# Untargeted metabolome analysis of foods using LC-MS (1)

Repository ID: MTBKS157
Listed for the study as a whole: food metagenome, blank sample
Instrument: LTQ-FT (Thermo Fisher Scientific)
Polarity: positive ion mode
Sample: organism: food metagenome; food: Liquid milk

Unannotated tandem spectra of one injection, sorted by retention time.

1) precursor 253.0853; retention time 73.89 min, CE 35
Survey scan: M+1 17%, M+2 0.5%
Mass | intensity
----- | -----
107.054 | 0.01
108.903 | 0.02
129.134 | 0.11
150.987 | 1.00
152.040 | 0.07
152.895 | 0.02
166.935 | 0.03
169.117 | 0.03
179.158 | 0.02
183.162 | 0.03
194.095 | 0.01
197.105 | 0.03
211.080 | 0.06
217.104 | 0.02
225.219 | 0.21
226.045 | 0.07
234.792 | 0.06
238.136 | 0.13
239.288 | 0.01
250.927 | 0.02

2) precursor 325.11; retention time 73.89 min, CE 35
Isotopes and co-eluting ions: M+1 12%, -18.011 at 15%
Mass | intensity
----- | -----
112.847 | 0.02
129.057 | 0.02
163.040 | 0.05
173.066 | 0.03
178.969 | 0.04
182.917 | 0.05
184.016 | 0.01
194.988 | 0.02
212.172 | 0.07
213.271 | 0.03
223.124 | 0.04
247.223 | 0.02
253.086 | 0.09
258.978 | 0.09
268.180 | 0.77
269.277 | 1.00
271.081 | 0.06
283.115 | 0.02
288.918 | 0.27
297.362 | 0.03
307.268 | 0.25
307.967 | 0.01

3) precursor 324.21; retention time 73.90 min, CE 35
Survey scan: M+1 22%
Mass | intensity
----- | -----
211.983 | 0.03
268.136 | 1.00

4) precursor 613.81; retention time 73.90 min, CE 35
Mass | intensity
----- | -----
278.923 | 0.18
303.953 | 0.30
331.934 | 0.13
351.200 | 0.26
374.159 | 0.18
398.964 | 0.58
401.064 | 0.31
422.017 | 0.23
427.311 | 0.47
433.341 | 0.19
509.354 | 0.11
539.389 | 0.20
547.164 | 0.22
553.345 | 0.22
566.897 | 0.13
570.577 | 0.11
577.409 | 0.23
578.284 | 0.09
580.537 | 0.24
595.132 | 0.20
596.250 | 1.00
605.000 | 0.19

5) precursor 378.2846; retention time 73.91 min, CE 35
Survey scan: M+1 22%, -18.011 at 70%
Mass | intensity
----- | -----
125.007 | 0.07
134.843 | 0.07
144.974 | 0.15
149.104 | 0.06
155.039 | 0.08
160.979 | 0.06
175.047 | 0.09
191.131 | 0.09
217.112 | 0.15
236.980 | 0.09
288.873 | 0.25
291.233 | 0.06
309.225 | 0.06
315.957 | 0.14
324.861 | 0.13
328.702 | 0.11
329.398 | 0.06
337.307 | 0.09
340.993 | 0.06
343.002 | 0.38
360.408 | 1.00
361.242 | 0.41

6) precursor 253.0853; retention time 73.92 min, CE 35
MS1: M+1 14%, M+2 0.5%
Mass | intensity
----- | -----
108.978 | 0.02
128.999 | 0.04
133.062 | 0.02
141.067 | 0.03
150.982 | 1.00
152.037 | 0.04
164.985 | 0.04
166.037 | 0.02
167.093 | 0.05
168.955 | 0.04
170.911 | 0.02
185.190 | 0.02
197.098 | 0.07
207.041 | 0.05
208.214 | 0.02
216.195 | 0.02
224.994 | 0.11
226.098 | 0.03
235.184 | 0.08
238.041 | 0.19
239.148 | 0.02
251.197 | 0.04

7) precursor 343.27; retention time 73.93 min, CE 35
Mass | intensity
----- | -----
293.763 | 0.01
307.122 | 0.04
325.262 | 1.00

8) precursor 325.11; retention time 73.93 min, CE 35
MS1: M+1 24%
Mass | intensity
----- | -----
142.920 | 0.01
145.068 | 0.03
153.016 | 0.01
162.936 | 0.03
195.113 | 0.03
205.024 | 0.02
212.157 | 0.01
213.158 | 0.01
227.068 | 0.01
229.247 | 0.02
236.827 | 0.01
241.227 | 0.02
247.235 | 0.02
258.893 | 0.02
268.126 | 1.00
269.218 | 0.85
270.772 | 0.04
289.086 | 0.20
307.100 | 0.21

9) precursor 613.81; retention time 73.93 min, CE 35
Mass | intensity
----- | -----
211.067 | 0.11
297.999 | 0.16
324.393 | 0.10
338.231 | 0.08
403.303 | 0.40
407.212 | 0.28
413.403 | 0.12
467.043 | 0.24
525.289 | 0.11
554.727 | 0.13
567.578 | 0.30
569.225 | 0.12
572.961 | 0.11
577.294 | 0.08
578.018 | 0.19
595.554 | 1.00
596.205 | 0.44
597.313 | 0.21

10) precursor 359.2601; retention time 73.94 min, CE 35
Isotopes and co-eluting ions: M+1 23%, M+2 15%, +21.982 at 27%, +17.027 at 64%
Mass | intensity
----- | -----
114.862 | 0.04
171.070 | 0.10
201.129 | 0.05
205.197 | 0.08
235.119 | 0.10
239.171 | 0.09
241.162 | 0.08
247.260 | 0.05
248.953 | 0.04
253.104 | 0.06
265.253 | 0.05
271.165 | 0.06
275.267 | 0.20
289.155 | 0.08
293.188 | 0.21
300.335 | 0.13
309.768 | 0.05
311.131 | 0.19
324.700 | 0.41
329.213 | 0.10
342.204 | 1.00
343.106 | 0.40

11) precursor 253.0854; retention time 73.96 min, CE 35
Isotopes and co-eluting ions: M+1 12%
Mass | intensity
----- | -----
128.882 | 0.02
133.115 | 0.01
151.060 | 0.18
151.968 | 0.11
167.923 | 0.02
169.020 | 0.02
178.933 | 0.01
185.222 | 0.02
190.205 | 0.01
197.042 | 0.02
198.204 | 0.01
209.964 | 0.02
211.030 | 0.01
218.190 | 0.01
226.220 | 0.01
235.153 | 0.01
238.086 | 0.04
239.037 | 0.03
241.867 | 0.01
253.084 | 1.00

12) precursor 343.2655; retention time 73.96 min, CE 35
Mass | intensity
----- | -----
247.259 | 0.02
307.241 | 0.05
325.285 | 1.00
333.996 | 0.01

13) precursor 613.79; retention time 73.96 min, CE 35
Mass | intensity
----- | -----
292.848 | 0.31
296.827 | 0.21
309.328 | 0.19
314.189 | 0.46
322.921 | 0.32
361.289 | 0.24
396.970 | 0.42
411.026 | 0.46
425.294 | 0.23
432.308 | 0.12
440.159 | 0.31
459.784 | 0.36
484.128 | 0.47
549.468 | 0.46
559.511 | 0.42
576.303 | 0.14
578.443 | 0.34
595.218 | 1.00
596.387 | 0.56
607.157 | 0.88

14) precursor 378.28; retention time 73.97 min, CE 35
Mass | intensity
----- | -----
113.034 | 0.25
120.987 | 0.15
144.969 | 0.09
150.908 | 0.12
162.966 | 0.09
172.967 | 0.08
177.162 | 0.11
194.881 | 0.08
207.922 | 0.08
212.110 | 0.12
225.088 | 0.14
230.822 | 0.10
241.226 | 0.20
278.208 | 0.08
301.154 | 0.08
306.285 | 0.21
329.119 | 0.09
333.077 | 0.13
343.124 | 0.22
351.810 | 0.09
360.114 | 1.00
361.012 | 0.91

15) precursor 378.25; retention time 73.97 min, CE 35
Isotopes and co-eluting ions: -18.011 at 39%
Mass | intensity
----- | -----
123.069 | 0.06
127.043 | 0.12
138.984 | 0.08
145.005 | 0.21
198.191 | 0.06
207.172 | 0.06
218.957 | 0.06
248.138 | 0.06
272.973 | 0.05
275.078 | 0.06
278.237 | 0.09
288.815 | 0.08
291.361 | 0.08
329.222 | 0.14
337.147 | 0.33
342.178 | 0.13
342.942 | 0.30
347.110 | 0.10
349.414 | 0.08
359.982 | 1.00
361.078 | 0.53
369.378 | 0.05

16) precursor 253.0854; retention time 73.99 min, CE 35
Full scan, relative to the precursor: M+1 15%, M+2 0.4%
Mass | intensity
----- | -----
94.928 | 0.05
104.013 | 0.06
123.014 | 0.03
151.043 | 1.00
152.013 | 0.36
165.068 | 0.05
179.981 | 0.07
186.164 | 0.06
197.933 | 0.11
201.105 | 0.03
218.139 | 0.06
225.232 | 0.12
226.158 | 0.04
236.036 | 0.06
238.155 | 0.24

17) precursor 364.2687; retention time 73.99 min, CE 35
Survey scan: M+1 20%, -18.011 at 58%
Mass | intensity
----- | -----
124.933 | 0.27
127.121 | 0.02
129.022 | 0.13
132.911 | 0.13
135.071 | 0.11
147.043 | 0.15
153.132 | 0.10
169.054 | 0.14
172.973 | 0.05
187.011 | 0.11
193.103 | 0.04
203.242 | 0.10
265.174 | 0.04
276.937 | 0.09
290.359 | 0.12
305.200 | 1.00
318.248 | 0.10
335.200 | 0.05
346.321 | 0.45
347.142 | 0.39

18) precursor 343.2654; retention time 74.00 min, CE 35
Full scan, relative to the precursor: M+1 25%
Mass | intensity
----- | -----
294.290 | 0.01
307.295 | 0.04
325.240 | 1.00
326.138 | 0.01

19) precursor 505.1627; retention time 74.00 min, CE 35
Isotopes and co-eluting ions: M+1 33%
Mass | intensity
----- | -----
253.175 | 0.42
292.236 | 1.00
327.016 | 0.27
331.857 | 0.27
425.008 | 0.99
487.325 | 0.77
496.484 | 0.21

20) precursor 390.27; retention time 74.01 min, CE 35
Mass | intensity
----- | -----
152.822 | 0.01
155.001 | 0.02
166.956 | 0.01
209.048 | 0.02
240.937 | 0.01
270.946 | 0.01
281.907 | 0.02
292.965 | 0.01
311.296 | 0.02
332.006 | 0.01
341.301 | 1.00
346.241 | 0.02
349.091 | 0.04
355.173 | 0.20
356.378 | 0.01
359.045 | 0.13
372.256 | 0.07
373.029 | 0.05

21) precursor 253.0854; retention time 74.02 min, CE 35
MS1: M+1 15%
Mass | intensity
----- | -----
130.060 | 0.11
151.072 | 1.00
151.940 | 0.51
153.010 | 0.12
193.161 | 0.15
197.125 | 0.11
198.125 | 0.33
215.113 | 0.03
216.920 | 0.15
232.884 | 0.09
237.822 | 0.07
239.133 | 0.32

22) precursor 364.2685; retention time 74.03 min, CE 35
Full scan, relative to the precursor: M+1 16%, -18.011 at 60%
Mass | intensity
----- | -----
118.994 | 0.10
124.985 | 0.09
149.045 | 0.13
155.087 | 0.07
161.152 | 0.08
163.153 | 0.12
165.107 | 0.09
169.000 | 0.14
203.138 | 0.13
211.261 | 0.07
259.115 | 0.15
277.318 | 0.07
293.073 | 0.07
305.173 | 1.00
315.272 | 0.13
318.163 | 0.08
319.230 | 0.17
323.033 | 0.08
328.008 | 0.19
328.905 | 0.09
346.202 | 0.59
347.164 | 0.52

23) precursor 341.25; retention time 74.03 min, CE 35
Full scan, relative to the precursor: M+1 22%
Mass | intensity
----- | -----
109.002 | 0.01
121.104 | 0.02
135.131 | 0.02
136.898 | 0.01
147.020 | 0.01
149.094 | 0.02
162.872 | 0.01
170.835 | 0.02
173.102 | 0.01
210.969 | 0.01
247.266 | 0.05
253.098 | 0.01
283.051 | 0.01
285.110 | 0.02
299.286 | 0.02
305.157 | 0.02
313.307 | 0.01
323.317 | 1.00

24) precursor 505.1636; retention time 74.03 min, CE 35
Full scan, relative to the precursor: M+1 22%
Mass | intensity
----- | -----
214.025 | 0.09
253.287 | 1.00
263.119 | 0.12
276.115 | 0.21
277.016 | 0.16
323.310 | 0.07
350.352 | 0.10
375.141 | 0.17
377.206 | 0.13
394.290 | 0.07
427.349 | 0.06
436.301 | 0.10
444.965 | 0.15
456.034 | 0.12
458.961 | 0.16
460.412 | 0.06
467.050 | 0.07
468.794 | 0.27
484.157 | 0.23
484.998 | 0.23
486.430 | 0.86
487.207 | 0.35

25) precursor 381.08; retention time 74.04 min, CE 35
Mass | intensity
----- | -----
123.159 | 0.03
183.138 | 0.09
205.125 | 0.04
236.212 | 0.04
276.327 | 0.11
278.972 | 0.05
282.264 | 0.18
295.264 | 0.03
297.097 | 0.04
322.923 | 0.09
335.183 | 0.14
350.175 | 0.06
363.204 | 1.00

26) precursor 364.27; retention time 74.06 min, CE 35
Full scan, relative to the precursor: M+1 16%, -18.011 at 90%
Mass | intensity
----- | -----
107.075 | 0.07
119.058 | 0.10
137.127 | 0.08
145.150 | 0.10
151.091 | 0.13
155.179 | 0.09
165.022 | 0.11
179.015 | 0.10
202.140 | 0.18
203.084 | 0.15
241.142 | 0.09
245.172 | 0.10
297.147 | 0.19
305.189 | 1.00
311.225 | 0.08
313.272 | 0.11
317.882 | 0.09
328.189 | 0.14
328.913 | 0.10
342.170 | 0.14
346.089 | 0.60
347.102 | 0.76

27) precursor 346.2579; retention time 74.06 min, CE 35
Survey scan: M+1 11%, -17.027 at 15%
Mass | intensity
----- | -----
152.907 | 0.09
165.029 | 0.11
168.991 | 0.16
175.031 | 0.13
187.136 | 0.07
195.034 | 0.07
205.031 | 0.07
235.113 | 0.15
239.246 | 0.12
249.243 | 0.15
251.089 | 0.13
253.301 | 0.19
257.261 | 0.12
269.100 | 0.08
275.262 | 0.49
279.302 | 0.11
293.350 | 0.30
297.116 | 0.19
300.063 | 0.16
315.147 | 0.09
328.290 | 1.00
329.166 | 0.26

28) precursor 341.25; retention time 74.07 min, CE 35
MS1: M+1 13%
Mass | intensity
----- | -----
120.944 | 0.01
143.027 | 0.02
162.857 | 0.01
174.963 | 0.02
178.867 | 0.01
203.130 | 0.02
245.196 | 0.01
247.226 | 0.02
269.030 | 0.01
281.305 | 0.01
287.231 | 0.01
297.222 | 0.01
299.172 | 0.03
323.325 | 1.00

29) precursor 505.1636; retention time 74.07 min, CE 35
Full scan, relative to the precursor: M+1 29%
Mass | intensity
----- | -----
253.289 | 0.26
256.939 | 0.04
267.148 | 0.13
277.330 | 0.09
309.358 | 0.10
311.283 | 0.11
324.899 | 0.30
344.424 | 0.06
355.317 | 0.07
385.239 | 0.06
403.149 | 0.08
413.447 | 0.05
433.656 | 0.03
447.140 | 0.19
451.305 | 0.33
463.345 | 0.17
469.167 | 0.51
470.326 | 0.25
477.710 | 0.06
482.398 | 0.10
487.117 | 1.00
490.797 | 0.12

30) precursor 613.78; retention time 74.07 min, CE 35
Mass | intensity
----- | -----
230.057 | 0.45
299.063 | 0.19
389.337 | 0.43
402.250 | 0.30
443.412 | 0.17
449.433 | 0.57
452.050 | 0.24
505.334 | 0.76
555.646 | 0.61
568.227 | 0.32
578.358 | 0.87
586.101 | 1.00
594.825 | 0.38

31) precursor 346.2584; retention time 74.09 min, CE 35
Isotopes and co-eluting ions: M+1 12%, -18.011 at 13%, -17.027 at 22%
Mass | intensity
----- | -----
108.932 | 0.04
122.161 | 0.05
144.121 | 0.05
173.135 | 0.07
197.164 | 0.06
199.039 | 0.05
210.885 | 0.05
223.194 | 0.10
233.273 | 0.06
235.117 | 0.17
241.090 | 0.15
249.064 | 0.11
251.036 | 0.06
275.255 | 0.33
286.223 | 0.06
293.313 | 0.37
299.937 | 0.09
304.905 | 0.05
310.240 | 0.15
310.967 | 0.06
328.073 | 1.00
329.089 | 0.18

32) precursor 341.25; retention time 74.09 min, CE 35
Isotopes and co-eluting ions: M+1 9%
Mass | intensity
----- | -----
121.012 | 0.02
134.997 | 0.02
158.871 | 0.01
160.951 | 0.01
173.088 | 0.02
187.180 | 0.01
247.255 | 0.03
295.277 | 0.01
299.128 | 0.02
300.190 | 0.02
313.254 | 0.01
323.361 | 1.00

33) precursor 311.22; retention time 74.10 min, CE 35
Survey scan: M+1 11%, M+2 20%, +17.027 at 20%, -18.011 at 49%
Mass | intensity
----- | -----
151.188 | 0.01
165.155 | 0.01
169.095 | 0.02
197.193 | 0.01
207.033 | 0.02
209.032 | 0.02
211.152 | 0.01
224.994 | 0.04
243.286 | 0.01
251.256 | 0.05
252.846 | 0.03
269.107 | 0.01
270.009 | 0.04
275.214 | 0.17
293.145 | 1.00
299.101 | 0.02

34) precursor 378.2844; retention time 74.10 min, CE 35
Mass | intensity
----- | -----
109.141 | 0.09
130.826 | 0.07
135.055 | 0.17
149.107 | 0.19
150.990 | 0.12
165.093 | 0.07
175.060 | 0.20
193.088 | 0.06
219.121 | 0.09
255.232 | 0.18
257.128 | 0.06
274.277 | 0.08
306.177 | 0.05
311.770 | 0.15
329.386 | 0.10
337.188 | 0.19
342.413 | 0.22
350.666 | 0.16
360.198 | 1.00
361.070 | 0.51
369.077 | 0.24
369.806 | 0.14

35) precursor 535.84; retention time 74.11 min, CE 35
Mass | intensity
----- | -----
309.262 | 0.17
333.367 | 0.39
343.284 | 0.21
363.072 | 0.25
394.212 | 0.10
423.885 | 1.00
441.104 | 0.25
446.832 | 0.11
456.521 | 0.12
469.570 | 0.12
470.997 | 0.25
491.558 | 0.06
495.217 | 0.33
499.395 | 0.45
500.457 | 0.07
508.716 | 0.38
514.785 | 0.18
518.020 | 0.38

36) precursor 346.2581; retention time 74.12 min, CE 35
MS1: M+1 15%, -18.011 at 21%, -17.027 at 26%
Mass | intensity
----- | -----
136.949 | 0.11
149.098 | 0.09
154.945 | 0.08
159.107 | 0.06
177.146 | 0.12
181.209 | 0.11
193.017 | 0.14
197.212 | 0.07
211.265 | 0.06
235.037 | 0.09
238.949 | 0.08
241.094 | 0.11
257.307 | 0.09
265.074 | 0.06
268.878 | 0.07
275.146 | 0.44
279.148 | 0.15
293.052 | 0.16
297.324 | 0.24
299.830 | 0.16
328.399 | 1.00
329.284 | 0.17

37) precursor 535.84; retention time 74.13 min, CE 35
Mass | intensity
----- | -----
221.065 | 0.08
315.094 | 0.26
364.230 | 0.65
371.440 | 0.11
378.191 | 0.33
382.701 | 0.54
385.318 | 0.23
424.185 | 0.46
446.281 | 0.43
456.947 | 0.24
475.806 | 0.15
492.383 | 0.19
494.930 | 0.18
505.803 | 0.21
514.777 | 0.22
517.545 | 0.89
518.420 | 1.00
519.089 | 0.51
526.355 | 0.15

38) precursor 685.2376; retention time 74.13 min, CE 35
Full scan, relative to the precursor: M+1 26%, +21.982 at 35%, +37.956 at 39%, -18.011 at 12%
Mass | intensity
----- | -----
324.967 | 0.51
343.140 | 0.54
401.877 | 0.25
429.205 | 0.21
453.225 | 0.32
469.286 | 0.14
560.654 | 0.50
577.503 | 0.59
634.576 | 0.77
666.694 | 0.14
667.892 | 1.00

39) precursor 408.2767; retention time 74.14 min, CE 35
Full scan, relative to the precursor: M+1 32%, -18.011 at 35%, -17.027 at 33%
Mass | intensity
----- | -----
137.086 | 0.03
229.185 | 0.31
237.008 | 0.03
245.057 | 0.10
264.977 | 0.02
285.351 | 0.14
319.113 | 0.06
341.104 | 0.21
355.213 | 0.44
366.910 | 0.17
372.909 | 0.26
390.234 | 1.00
391.214 | 0.29

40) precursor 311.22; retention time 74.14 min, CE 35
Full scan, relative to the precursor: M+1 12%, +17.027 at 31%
Mass | intensity
----- | -----
107.016 | 0.01
127.031 | 0.01
154.908 | 0.04
169.000 | 0.01
181.202 | 0.02
182.972 | 0.02
197.193 | 0.03
205.037 | 0.01
209.255 | 0.01
211.188 | 0.02
227.216 | 0.01
247.149 | 0.01
251.192 | 0.03
253.175 | 0.05
275.197 | 0.23
293.203 | 1.00
294.073 | 0.02

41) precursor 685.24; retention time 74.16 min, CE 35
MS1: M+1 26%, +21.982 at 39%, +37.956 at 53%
Mass | intensity
----- | -----
441.118 | 0.24
447.817 | 0.09
465.662 | 0.26
469.282 | 0.38
471.382 | 0.18
482.431 | 0.38
500.416 | 0.17
505.020 | 0.34
537.117 | 0.20
551.204 | 0.22
557.003 | 0.19
641.347 | 0.43
647.954 | 0.21
648.782 | 0.30
666.584 | 1.00
667.754 | 0.17

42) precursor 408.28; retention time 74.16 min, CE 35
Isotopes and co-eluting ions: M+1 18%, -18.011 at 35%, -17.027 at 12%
Mass | intensity
----- | -----
123.007 | 0.04
133.058 | 0.07
199.087 | 0.04
204.981 | 0.23
231.844 | 0.05
240.984 | 0.05
247.168 | 0.04
255.215 | 0.04
259.006 | 0.13
265.211 | 0.25
279.224 | 0.04
319.029 | 0.06
337.731 | 0.06
341.309 | 0.09
354.957 | 0.11
359.206 | 0.05
364.408 | 0.08
366.676 | 0.06
372.405 | 0.18
377.316 | 0.04
390.374 | 1.00
391.354 | 0.16

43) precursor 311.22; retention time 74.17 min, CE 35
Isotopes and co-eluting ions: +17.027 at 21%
Mass | intensity
----- | -----
143.072 | 0.05
157.050 | 0.02
167.100 | 0.01
177.072 | 0.02
189.243 | 0.04
192.951 | 0.03
197.054 | 0.03
210.974 | 0.04
212.967 | 0.01
217.199 | 0.01
228.966 | 0.01
237.061 | 0.01
253.245 | 0.10
258.787 | 0.09
265.290 | 0.06
267.032 | 0.03
275.235 | 0.28
280.763 | 0.02
283.316 | 0.02
293.217 | 1.00
302.094 | 0.01

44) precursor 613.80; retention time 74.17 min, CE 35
Mass | intensity
----- | -----
277.266 | 0.17
361.376 | 0.09
407.089 | 0.06
413.475 | 0.13
433.318 | 0.09
455.047 | 0.07
463.231 | 0.17
472.467 | 0.09
520.274 | 0.05
535.362 | 0.08
540.930 | 0.17
544.703 | 0.26
546.194 | 0.15
546.956 | 0.12
555.016 | 0.37
563.501 | 0.16
567.189 | 0.16
567.967 | 0.25
595.170 | 0.29
596.167 | 1.00
597.737 | 0.40

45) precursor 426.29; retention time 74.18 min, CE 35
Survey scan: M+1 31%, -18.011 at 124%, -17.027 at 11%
Mass | intensity
----- | -----
135.101 | 0.04
211.934 | 0.04
237.066 | 0.07
269.145 | 0.05
281.857 | 0.07
283.295 | 0.05
313.051 | 0.06
324.375 | 0.04
332.952 | 0.06
335.028 | 0.06
336.023 | 0.10
337.372 | 0.06
356.900 | 0.04
375.077 | 0.09
380.253 | 0.06
384.914 | 0.17
390.294 | 0.41
391.356 | 0.06
395.399 | 0.05
398.028 | 0.06
408.170 | 1.00
417.320 | 0.19

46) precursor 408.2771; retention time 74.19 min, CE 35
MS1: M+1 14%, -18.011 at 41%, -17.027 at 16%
Mass | intensity
----- | -----
159.014 | 0.11
169.945 | 0.13
171.217 | 0.16
225.234 | 0.08
244.245 | 0.10
261.268 | 0.09
278.863 | 0.05
323.367 | 0.06
337.085 | 0.15
359.098 | 0.22
362.246 | 1.00
372.416 | 0.14
373.206 | 0.10
390.283 | 0.93

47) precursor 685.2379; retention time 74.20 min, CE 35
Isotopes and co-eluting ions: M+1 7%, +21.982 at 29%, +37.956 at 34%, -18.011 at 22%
Mass | intensity
----- | -----
440.336 | 0.28
497.358 | 0.28
557.286 | 1.00
577.165 | 0.41
580.404 | 0.13
612.731 | 0.08
644.034 | 0.19
649.174 | 0.38
667.501 | 0.29

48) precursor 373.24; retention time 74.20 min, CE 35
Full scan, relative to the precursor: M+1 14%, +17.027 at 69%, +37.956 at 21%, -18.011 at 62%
Mass | intensity
----- | -----
156.900 | 0.07
187.101 | 0.20
218.269 | 0.21
233.182 | 0.05
280.224 | 0.22
282.968 | 0.08
294.854 | 0.04
324.119 | 0.25
329.325 | 0.11
337.652 | 0.06
354.983 | 1.00
356.424 | 0.17

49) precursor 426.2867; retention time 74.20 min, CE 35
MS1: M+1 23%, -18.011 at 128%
Mass | intensity
----- | -----
135.172 | 0.22
142.982 | 0.25
144.966 | 0.07
181.091 | 0.13
207.186 | 0.09
214.027 | 0.07
285.174 | 0.04
296.958 | 0.04
332.281 | 0.09
333.144 | 0.05
336.120 | 0.12
351.108 | 0.07
357.413 | 0.04
366.251 | 0.06
375.392 | 0.11
377.464 | 0.05
378.811 | 0.04
385.092 | 0.09
390.797 | 0.14
395.349 | 0.07
408.230 | 1.00
409.304 | 0.20

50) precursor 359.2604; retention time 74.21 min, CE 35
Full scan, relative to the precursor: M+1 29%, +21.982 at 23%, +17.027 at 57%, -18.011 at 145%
Mass | intensity
----- | -----
135.152 | 0.03
159.094 | 0.01
169.021 | 0.03
172.972 | 0.02
190.986 | 0.01
207.112 | 0.01
211.007 | 0.02
233.167 | 0.03
234.186 | 0.02
247.282 | 0.03
251.291 | 0.21
265.270 | 0.10
267.196 | 0.01
269.715 | 0.03
274.119 | 0.01
289.037 | 0.01
313.129 | 0.04
323.360 | 0.12
324.260 | 0.01
341.311 | 1.00
342.224 | 0.01

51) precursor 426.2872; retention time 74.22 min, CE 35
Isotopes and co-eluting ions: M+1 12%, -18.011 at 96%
Mass | intensity
----- | -----
135.049 | 0.07
177.071 | 0.06
193.248 | 0.06
215.221 | 0.08
257.123 | 0.11
271.102 | 0.02
286.201 | 0.02
334.330 | 0.20
340.235 | 0.04
355.418 | 0.07
358.982 | 0.05
368.109 | 0.14
372.807 | 0.04
380.178 | 0.11
383.194 | 0.08
385.198 | 0.05
390.984 | 0.06
395.195 | 0.14
407.498 | 0.05
408.259 | 1.00
409.298 | 0.36
415.023 | 0.06

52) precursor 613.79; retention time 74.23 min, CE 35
Mass | intensity
----- | -----
185.029 | 0.27
287.163 | 0.30
349.427 | 0.13
387.220 | 0.16
411.885 | 0.31
414.237 | 0.31
423.138 | 0.54
425.143 | 0.24
443.325 | 0.75
493.148 | 0.11
495.440 | 0.92
534.857 | 0.12
552.405 | 0.15
554.177 | 0.50
555.275 | 0.28
568.754 | 0.29
582.217 | 0.24
583.250 | 0.11
595.157 | 0.11
596.013 | 1.00
597.054 | 0.21
604.056 | 0.35

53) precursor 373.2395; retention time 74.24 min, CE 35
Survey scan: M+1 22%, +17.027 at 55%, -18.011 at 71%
Mass | intensity
----- | -----
165.109 | 0.09
168.886 | 0.05
187.139 | 0.03
198.933 | 0.02
225.171 | 0.08
228.991 | 0.06
233.183 | 0.08
239.141 | 0.04
243.064 | 0.07
261.158 | 0.02
265.285 | 0.16
269.177 | 0.03
279.102 | 0.18
297.323 | 0.03
311.190 | 0.17
314.161 | 0.04
322.887 | 0.08
327.131 | 0.09
337.236 | 0.25
339.345 | 0.03
355.288 | 1.00
356.112 | 0.04

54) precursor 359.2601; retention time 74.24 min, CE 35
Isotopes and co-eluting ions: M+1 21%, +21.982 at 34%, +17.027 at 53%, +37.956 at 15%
Mass | intensity
----- | -----
173.079 | 0.01
233.112 | 0.03
251.257 | 0.23
252.988 | 0.02
256.323 | 0.01
261.288 | 0.02
262.806 | 0.05
265.162 | 0.12
273.017 | 0.03
299.062 | 0.02
310.297 | 0.04
313.675 | 0.01
315.274 | 0.03
323.221 | 0.12
328.071 | 0.06
332.110 | 0.06
341.318 | 1.00

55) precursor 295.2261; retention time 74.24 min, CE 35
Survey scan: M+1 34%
Mass | intensity
----- | -----
108.995 | 0.01
125.065 | 0.02
126.954 | 0.02
146.887 | 0.02
168.958 | 0.02
183.063 | 0.02
197.097 | 0.07
200.142 | 0.02
211.021 | 0.02
214.870 | 0.02
219.043 | 0.03
221.215 | 0.03
225.181 | 0.01
227.209 | 0.02
239.092 | 0.11
243.013 | 0.02
251.170 | 0.07
253.063 | 0.01
261.290 | 0.10
279.141 | 1.00
280.026 | 0.02
287.729 | 0.04

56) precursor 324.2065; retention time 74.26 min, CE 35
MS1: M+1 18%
Mass | intensity
----- | -----
212.221 | 0.02
268.169 | 1.00

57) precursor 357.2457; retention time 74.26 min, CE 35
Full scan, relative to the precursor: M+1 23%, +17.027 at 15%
Mass | intensity
----- | -----
164.849 | 0.03
167.198 | 0.08
183.198 | 0.04
221.064 | 0.04
251.246 | 0.20
256.946 | 0.03
265.232 | 0.03
277.099 | 0.03
285.145 | 0.01
291.093 | 0.05
299.306 | 0.03
323.289 | 0.03
328.083 | 0.02
330.181 | 0.02
341.342 | 1.00
342.309 | 0.04

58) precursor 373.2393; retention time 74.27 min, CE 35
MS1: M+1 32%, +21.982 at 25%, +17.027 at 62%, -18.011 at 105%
Mass | intensity
----- | -----
128.131 | 0.03
172.959 | 0.04
183.082 | 0.03
197.171 | 0.03
209.055 | 0.04
211.097 | 0.03
225.092 | 0.03
242.971 | 0.05
262.263 | 0.04
265.258 | 0.07
268.847 | 0.04
279.253 | 0.22
281.284 | 0.02
282.789 | 0.06
289.053 | 0.03
297.261 | 0.07
309.348 | 0.03
313.340 | 0.03
327.230 | 0.04
337.318 | 0.12
346.309 | 0.06
355.261 | 1.00

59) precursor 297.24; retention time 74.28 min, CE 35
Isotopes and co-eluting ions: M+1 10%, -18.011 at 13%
Mass | intensity
----- | -----
110.963 | 0.01
124.944 | 0.02
129.035 | 0.01
139.104 | 0.03
167.141 | 0.01
171.174 | 0.01
197.173 | 0.02
203.236 | 0.05
211.051 | 0.04
213.109 | 0.01
221.089 | 0.05
239.166 | 0.08
241.092 | 0.03
243.297 | 0.03
251.180 | 0.03
253.247 | 0.02
255.279 | 0.08
268.281 | 0.02
279.270 | 1.00

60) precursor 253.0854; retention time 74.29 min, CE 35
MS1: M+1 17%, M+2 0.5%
Mass | intensity
----- | -----
103.054 | 0.03
128.947 | 0.06
141.001 | 0.03
145.031 | 0.01
147.062 | 0.02
150.987 | 1.00
152.154 | 0.04
165.882 | 0.04
179.146 | 0.11
182.058 | 0.04
185.154 | 0.02
191.136 | 0.02
197.173 | 0.13
207.155 | 0.05
209.098 | 0.02
210.164 | 0.01
216.873 | 0.04
225.141 | 0.07
235.054 | 0.16
238.029 | 0.33
250.983 | 0.02

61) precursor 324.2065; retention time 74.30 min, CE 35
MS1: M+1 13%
Mass | intensity
----- | -----
212.123 | 0.03
268.153 | 1.00

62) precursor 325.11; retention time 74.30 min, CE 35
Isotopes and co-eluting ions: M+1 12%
Mass | intensity
----- | -----
163.051 | 0.03
199.034 | 0.01
253.000 | 0.02
265.163 | 0.01
268.156 | 1.00
269.161 | 0.59
271.090 | 0.02
281.282 | 0.01
288.182 | 0.03
288.971 | 0.11
307.142 | 0.10
308.280 | 0.02
309.218 | 0.01

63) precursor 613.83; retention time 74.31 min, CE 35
Mass | intensity
----- | -----
189.165 | 0.51
198.048 | 0.38
311.386 | 0.68
404.880 | 0.48
427.251 | 1.00
433.693 | 0.19
553.176 | 0.46
574.032 | 0.90
577.715 | 0.39
596.428 | 0.52
607.747 | 0.90
